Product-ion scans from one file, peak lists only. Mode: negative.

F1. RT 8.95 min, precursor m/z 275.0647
155.9471 Th, 3
168.1111 Th, 10
173.9574 Th, 6
211.0975 Th, 9
212.1010 Th, 100
255.9060 Th, 13
256.0907 Th, 21
256.2362 Th, 7

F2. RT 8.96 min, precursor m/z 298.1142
116.9285 Th, 8
124.0074 Th, 100
126.0032 Th, 88
126.0108 Th, 12

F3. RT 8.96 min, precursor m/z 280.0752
100.0403 Th, 4
101.0242 Th, 4
119.0348 Th, 10
219.8453 Th, 48
221.8423 Th, 100
222.0981 Th, 27
257.8188 Th, 6
258.0434 Th, 3
258.0561 Th, 7

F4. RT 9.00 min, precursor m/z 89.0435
87.0087 Th, 100

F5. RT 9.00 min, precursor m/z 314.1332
232.9246 Th, 100
286.9971 Th, 6

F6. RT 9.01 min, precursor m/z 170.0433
119.0501 Th, 14
121.0294 Th, 5
121.0518 Th, 8
147.0451 Th, 92
149.0341 Th, 5
164.0577 Th, 100
165.0555 Th, 50
165.0764 Th, 5

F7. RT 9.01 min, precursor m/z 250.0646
79.9573 Th, 7
152.0717 Th, 51
214.9141 Th, 12
232.0284 Th, 100
232.9245 Th, 57

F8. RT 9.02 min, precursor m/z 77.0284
75.9622 Th, 1
76.9700 Th, 48
77.0285 Th, 100

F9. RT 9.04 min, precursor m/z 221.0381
209.0819 Th, 100
209.1181 Th, 3

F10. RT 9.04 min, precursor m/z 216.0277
134.0611 Th, 7
160.0403 Th, 96
174.0770 Th, 6
178.0508 Th, 25
203.7991 Th, 10
204.0301 Th, 100
204.0870 Th, 8

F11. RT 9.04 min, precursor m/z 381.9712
124.0151 Th, 5
167.0210 Th, 100

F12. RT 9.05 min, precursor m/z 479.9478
75.0087 Th, 4
92.9279 Th, 4
94.9251 Th, 18
116.0504 Th, 12
119.0350 Th, 17
140.0048 Th, 12
154.9473 Th, 10
160.9912 Th, 21
203.0822 Th, 4
211.9685 Th, 12
223.9691 Th, 17
247.0806 Th, 8
263.0492 Th, 4
271.1335 Th, 3
274.8806 Th, 72
315.1231 Th, 4
323.0162 Th, 3
341.0268 Th, 100
359.0377 Th, 42
395.2469 Th, 11
